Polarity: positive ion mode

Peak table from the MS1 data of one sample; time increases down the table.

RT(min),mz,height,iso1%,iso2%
16.06,239.148,2.6e4,-,-
16.09,255.062,2.5e5,-,-
16.09,778.610,1.8e5,-,-
16.09,176.865,1.6e5,-,-
16.09,156.042,1.5e5,-,-
16.09,480.740,1.1e5,-,-
16.09,616.654,1.1e5,-,-
16.09,380.783,1.0e5,-,-
16.09,652.611,1.0e5,-,-
16.09,178.864,9.9e4,-,-
16.09,176.863,9.8e4,-,-
16.09,680.653,9.6e4,-,-
16.09,542.740,9.2e4,-,-
16.09,580.696,9.1e4,-,-
16.09,938.568,8.8e4,-,-
16.09,243.980,8.4e4,-,-
16.09,754.565,6.7e4,-,-
16.09,176.812,3.4e4,-,-
16.13,94.934,1.4e5,-,-
16.13,106.087,4.4e4,-,-
16.13,180.138,3.0e4,-,-
16.13,332.789,2.9e4,-,-
16.13,158.173,2.1e4,-,-
16.16,212.852,7.9e4,-,-
16.16,252.048,7.5e4,-,-
16.16,233.078,5.8e4,-,-
16.16,240.881,4.6e4,-,-
16.16,237.196,2.8e4,-,-
16.16,207.124,2.8e4,-,-
16.20,141.113,1.8e5,-,-
16.20,230.139,3.7e4,-,-
16.24,103.123,2.5e4,-,-
16.27,78.956,2.3e5,-,-
16.31,141.113,1.8e5,-,-
16.31,118.123,9.2e4,-,-
16.38,167.118,1.7e4,-,-
16.44,141.113,1.9e5,-,-
16.48,124.040,1.6e4,-,-
16.52,129.077,1.1e5,-,-
16.52,118.082,2.5e4,-,-
16.56,146.980,4.5e5,-,-
16.56,282.839,3.2e4,-,-
16.56,120.091,2.1e4,-,-
16.59,233.914,4.3e4,-,-
16.63,200.894,3.8e4,-,-
16.63,181.997,2.1e4,-,-
16.66,132.102,2.7e5,-,-
16.66,105.066,4.9e4,-,-
16.66,105.954,1.9e4,-,-
16.69,235.913,3.8e4,-,-
16.69,101.108,1.7e4,-,-
16.73,141.113,1.7e5,-,-
16.73,127.061,8.3e4,-,-
16.73,184.920,2.5e4,-,-
16.73,266.865,2.0e4,-,-
16.77,81.045,2.3e5,-,-
16.77,144.927,2.2e5,-,-
16.77,146.925,1.9e4,-,-
16.81,91.055,1.9e4,-,-
16.81,180.904,1.7e4,-,-
16.84,193.002,1.0e5,-,-
16.84,89.108,5.3e4,-,-
16.84,118.090,2.5e4,-,-
16.84,185.165,1.7e4,-,-
16.88,123.055,7.1e5,-,-
16.88,112.087,4.4e5,-,-
16.88,132.102,2.7e5,-,-
16.88,207.017,8.1e4,-,-
16.88,178.986,3.9e4,-,-
16.88,209.013,2.9e4,-,-
16.88,181.014,2.7e4,-,-
16.88,140.082,2.1e4,-,-
16.88,198.711,2.1e4,-,-
16.88,185.117,1.9e4,-,-
16.88,224.908,1.9e4,-,-
16.88,113.060,1.8e4,-,-
16.91,141.113,1.8e5,-,-
16.91,115.076,2.1e4,-,-
16.95,139.988,3.4e4,-,-
16.95,183.113,1.8e4,-,-
16.98,104.071,1.7e5,-,-
16.98,302.196,2.3e4,-,-
17.01,153.051,3.5e4,-,-
17.05,212.105,2.1e4,-,-
17.05,208.934,1.9e4,-,-
17.05,228.123,1.7e4,-,-
17.08,128.954,2.2e5,-,-
17.08,255.206,2.9e4,-,-
17.12,122.081,4.3e5,-,-
17.12,105.043,1.0e5,-,-
17.16,141.113,1.8e5,-,-
17.16,97.040,1.8e5,7,-
17.16,88.113,1.6e5,-,-
17.16,194.997,3.7e4,-,-
17.16,227.175,1.7e4,-,-
17.16,87.092,1.6e4,-,-
17.16,119.086,1.6e4,-,-
17.19,156.991,3.9e4,-,-
17.19,118.091,3.0e4,-,-
17.23,180.981,1.8e4,-,-
17.23,111.067,1.7e4,-,-
17.23,169.002,1.7e4,-,-
17.26,81.045,2.5e5,7,-
17.30,122.071,1.7e4,-,-
17.34,118.082,2.7e4,-,-
17.34,155.154,1.8e4,-,-
17.34,114.111,1.7e4,-,-
17.37,154.990,4.9e4,-,-
17.37,231.134,2.4e4,-,-
17.41,184.181,2.0e4,-,-
17.44,212.084,2.1e4,-,-
17.44,212.105,2.0e4,-,-
17.44,91.054,2.0e4,-,-
17.44,241.143,1.7e4,-,-
17.48,405.199,1.8e4,-,-
17.48,222.149,1.7e4,-,-
17.48,155.081,1.7e4,-,-
17.51,126.103,1.7e4,-,-
17.55,123.081,1.1e5,-,-
17.58,139.061,2.7e4,-,-
17.58,239.089,2.2e4,-,-
17.58,139.095,1.7e4,-,-
17.61,139.018,3.6e5,-,-
17.61,141.113,2.0e5,9,-
17.61,88.113,1.6e5,-,-
17.61,115.123,6.7e4,-,-
17.61,182.165,2.0e4,-,-
17.61,140.082,2.0e4,-,-
17.61,168.946,1.9e4,-,-
17.65,112.087,4.6e5,-,-
17.65,95.061,2.8e5,-,-
17.65,89.035,7.7e4,-,-
17.69,118.091,2.9e4,-,-
17.72,81.045,2.3e5,-,-
17.72,118.083,2.7e4,-,-
17.82,84.081,1.0e5,-,-
17.82,115.050,1.7e4,-,-
17.86,123.040,1.9e5,-,-
17.86,276.195,2.7e4,-,-
17.86,164.930,2.3e4,-,-
17.86,137.065,1.9e4,-,-
17.89,141.113,1.8e5,-,-
17.89,186.952,2.4e4,-,-
17.89,119.086,2.0e4,-,-
17.89,313.175,1.9e4,-,-
17.93,139.018,3.7e5,-,-
17.93,81.045,1.9e5,-,-
17.93,276.144,2.3e4,-,-
17.96,91.054,1.9e4,-,-
18.00,212.084,1.9e4,-,-
18.00,137.046,1.6e4,-,-
18.03,210.028,1.6e4,-,-
18.10,97.040,1.6e5,-,-
18.10,131.162,1.4e5,-,-
18.10,84.081,1.1e5,-,-
18.10,140.082,2.1e4,-,-
18.14,118.090,2.2e4,-,-
18.14,256.059,1.7e4,-,-
18.17,214.984,1.7e4,-,-
18.21,120.972,2.0e4,-,-
18.21,185.128,1.9e4,-,-
18.21,419.315,1.6e4,-,-
18.24,155.047,1.9e4,-,-
18.24,91.055,1.8e4,-,-
18.24,119.086,1.8e4,-,-
18.28,132.102,2.5e5,-,-
18.28,104.071,1.7e5,-,-
18.28,118.091,2.4e4,-,-
18.28,202.921,1.7e4,-,-
18.31,143.039,1.4e5,-,-
18.31,130.086,1.3e5,-,-
18.31,149.084,1.8e4,-,-
18.35,112.087,3.6e5,-,-
18.38,104.071,1.8e5,-,-
18.38,142.948,3.1e4,-,-
18.38,212.105,2.2e4,-,-
18.38,191.128,1.7e4,-,-
18.49,123.040,2.0e5,-,-
18.49,168.069,2.5e4,-,-
18.49,167.081,1.6e4,-,-
18.52,123.055,7.4e5,-,-
18.52,81.045,1.9e5,-,-
18.52,127.061,7.2e4,-,-
18.56,112.087,4.2e5,-,-
18.60,244.201,3.0e4,-,-
18.60,118.082,2.6e4,-,-
18.60,91.054,2.1e4,-,-
18.67,130.065,2.3e4,-,-
18.67,125.090,1.8e4,-,-
18.67,251.154,1.7e4,-,-
18.70,140.082,1.7e4,-,-
18.70,160.133,1.6e4,-,-
18.74,104.071,1.8e5,-,-
18.78,141.113,1.7e5,-,-
18.81,213.159,1.9e4,-,-
18.81,91.054,1.9e4,-,-
18.85,188.176,5.5e5,-,-
18.85,144.081,1.7e4,-,-
18.88,88.113,1.7e5,-,-
18.99,139.018,3.7e5,-,-
18.99,212.105,2.1e4,-,-
19.02,189.179,5.0e4,-,-
19.06,124.041,2.7e4,-,-
19.06,118.082,2.2e4,-,-
19.09,271.143,7.4e4,-,-
19.13,166.123,1.7e4,-,-
19.20,119.086,1.7e4,-,-
19.20,165.070,1.7e4,-,-
19.23,91.055,2.3e4,-,-
19.23,256.154,1.9e4,-,-
19.23,135.117,1.7e4,-,-
19.27,81.045,1.7e5,-,-
19.27,212.105,2.1e4,-,-
19.33,244.154,3.1e4,-,-
19.37,123.040,1.9e5,-,-
19.37,141.113,1.8e5,-,-
19.37,118.083,2.1e4,-,-
19.40,81.045,1.8e5,-,-
19.40,200.147,1.7e4,-,-
19.62,123.055,6.6e5,-,-
19.62,88.113,1.7e5,-,-
19.62,213.112,2.1e4,-,-
19.62,215.094,1.7e4,-,-
19.66,139.018,4.0e5,-,-
19.66,99.092,1.6e4,-,-
19.72,81.045,1.7e5,-,-
19.72,97.040,1.6e5,-,-
19.72,118.082,2.3e4,-,-
19.79,212.105,2.3e4,-,-
19.79,180.981,1.6e4,-,-
19.83,132.102,2.6e5,-,-
19.83,104.071,1.6e5,-,-
19.83,260.185,1.7e4,-,-
19.86,74.097,7.3e5,-,-
19.86,112.087,3.7e5,-,-
19.86,218.138,2.5e4,-,-
19.90,195.101,1.9e4,-,-
19.90,118.083,1.8e4,-,-
19.93,119.086,2.4e4,-,-
20.01,141.113,1.7e5,-,-
20.01,193.122,1.7e4,-,-
20.04,166.064,3.8e4,-,-
20.04,118.091,2.0e4,-,-
20.04,127.075,2.0e4,-,-
20.11,212.104,2.1e4,-,-
20.14,195.088,1.7e4,-,-
20.18,212.105,2.5e4,-,-
20.18,143.011,1.6e4,-,-
20.21,122.081,4.5e5,-,-
20.21,445.164,3.2e4,-,-
20.25,112.087,3.1e5,-,-
20.25,132.102,2.2e5,-,-
20.25,141.113,1.5e5,-,-
20.25,123.081,1.0e5,-,-
20.25,212.084,2.6e4,-,-
20.25,118.082,2.0e4,-,-
20.28,190.107,1.6e4,-,-
20.39,132.102,2.3e5,-,-
20.42,91.054,1.7e4,-,-
20.56,139.018,4.0e5,-,-
20.60,241.154,2.3e4,-,-
20.67,84.081,1.0e5,-,-
20.67,124.041,2.7e4,-,-
20.70,104.071,1.7e5,-,-
20.77,214.098,4.0e4,-,-
20.77,118.083,2.0e4,-,-
20.77,140.971,1.9e4,-,-
20.81,123.055,6.4e5,-,-
20.81,123.040,2.1e5,-,-
20.81,155.070,3.8e4,-,-
20.81,202.144,3.0e4,-,-
20.92,165.067,3.2e4,-,-
20.95,139.018,4.1e5,-,-
20.99,88.113,1.5e5,-,-
20.99,138.055,1.9e4,-,-
21.16,101.116,1.8e4,-,-
21.20,123.081,1.0e5,-,-
21.20,124.041,3.1e4,-,-
21.20,91.054,1.8e4,-,-
21.24,104.071,1.5e5,-,-
21.24,212.105,2.8e4,-,-
21.24,118.091,1.9e4,-,-
21.30,141.113,1.3e5,-,-
21.34,139.018,4.2e5,-,-
21.34,147.113,1.5e5,-,-
21.34,212.105,2.9e4,-,-
21.34,219.983,2.0e4,-,-
21.38,296.926,1.7e4,-,-
21.41,132.066,1.9e4,-,-
21.41,351.937,1.7e4,-,-
21.48,197.017,6.1e4,-,-
21.48,213.094,2.6e4,-,-
21.48,215.094,2.0e4,-,-
21.51,119.090,1.5e5,-,-
21.51,423.182,2.2e4,-,-
21.59,112.087,2.7e5,-,-
21.59,234.077,2.6e5,9,-
21.59,214.091,2.0e5,-,-
21.59,270.148,7.9e4,13,-
21.59,212.105,2.8e4,-,-
21.62,213.098,3.4e5,-,-
21.62,147.113,1.3e5,-,-
21.62,119.040,1.1e5,-,-
21.62,257.153,7.3e4,-,-
21.62,124.041,2.8e4,-,-
21.62,274.994,2.5e4,-,-
21.66,95.061,1.5e5,-,-
21.73,132.102,2.1e5,-,-
21.76,166.046,2.9e4,-,-
21.76,221.017,1.7e4,-,-
21.80,212.084,2.8e4,-,-
21.83,123.040,2.2e5,-,-
21.83,125.038,3.5e4,-,-
21.83,163.029,2.0e4,-,-
21.94,188.128,5.2e4,-,-
21.94,273.960,2.7e4,-,-
21.98,282.972,2.1e4,-,-
22.01,212.084,2.9e4,-,-
22.01,118.082,1.7e4,-,-
22.05,119.086,1.8e4,-,-
22.08,180.044,1.3e5,9,-
22.12,139.018,4.2e5,-,-
22.12,91.055,2.2e4,-,-
22.15,104.071,1.4e5,-,-
22.15,147.113,1.2e5,-,-
22.15,127.075,1.9e4,-,-
22.19,161.050,1.7e4,-,-
22.22,164.067,2.6e5,-,-
22.22,118.083,1.6e4,-,-
22.26,124.041,2.8e4,-,-
22.26,122.547,1.7e4,-,-
22.30,275.091,1.7e4,-,-
22.33,132.102,1.9e5,-,-
22.33,212.106,2.8e4,-,-
22.33,182.024,2.8e4,-,-
22.37,291.068,1.9e4,-,-
22.37,297.960,1.8e4,-,-
22.40,198.001,4.7e4,-,-
22.40,250.994,1.7e4,-,-
22.44,143.040,2.4e5,-,-
22.44,135.102,6.6e4,-,-
22.47,97.992,5.2e4,-,-
22.54,180.159,5.0e4,-,-
22.54,195.102,1.6e4,-,-
22.58,141.051,4.9e4,-,-
22.58,174.001,1.7e4,-,-
22.65,229.143,2.5e4,-,-
22.69,123.055,5.4e5,-,-
22.69,173.017,2.1e4,-,-
22.69,419.315,2.0e4,-,-
22.72,84.081,9.9e4,-,-
22.76,141.113,9.5e4,-,-
22.76,137.984,3.8e4,-,-
22.76,152.128,2.9e4,-,-
22.76,124.041,2.6e4,-,-
22.76,212.105,2.6e4,-,-
22.76,191.128,2.2e4,-,-
22.79,123.040,2.3e5,5,-
22.79,218.110,4.8e4,-,-
22.83,139.018,4.3e5,6,-
22.83,102.055,3.4e4,-,-
22.83,122.006,2.8e4,-,-
22.83,195.977,1.6e4,-,-
22.86,149.117,3.1e4,-,-
22.86,185.154,2.8e4,-,-
22.86,611.184,1.7e4,-,-
22.90,217.107,4.6e5,-,-
22.90,234.133,2.4e5,12,-
22.90,163.133,1.1e5,-,-
22.90,173.081,1.1e5,-,-
22.90,304.248,3.7e4,-,-
22.90,329.004,3.2e4,-,-
22.90,179.106,2.6e4,-,-
22.90,353.206,2.3e4,-,-
22.90,197.117,2.1e4,-,-
22.90,208.191,2.1e4,-,-
22.90,280.162,1.9e4,-,-
22.90,209.117,1.9e4,-,-
22.93,339.264,7.4e4,-,-
22.93,383.217,7.1e4,-,-
22.93,199.169,6.9e4,-,-
22.93,155.107,5.6e4,-,-
22.93,243.218,4.9e4,-,-
22.93,128.143,4.9e4,-,-
22.93,121.101,4.3e4,-,-
22.93,246.170,4.3e4,-,-
22.93,153.091,4.2e4,-,-
22.93,213.148,3.4e4,-,-
22.93,111.081,3.1e4,-,-
22.93,262.237,3.0e4,-,-
22.93,293.222,2.9e4,-,-
22.93,365.206,2.7e4,-,-
22.93,260.149,2.5e4,-,-
22.93,183.138,2.5e4,-,-
22.93,213.185,2.1e4,-,-
22.93,197.154,1.9e4,-,-
22.93,241.216,1.8e4,-,-
22.96,276.195,3.7e5,19,-
22.96,244.202,2.1e5,11,-
22.96,149.023,1.7e5,15,-
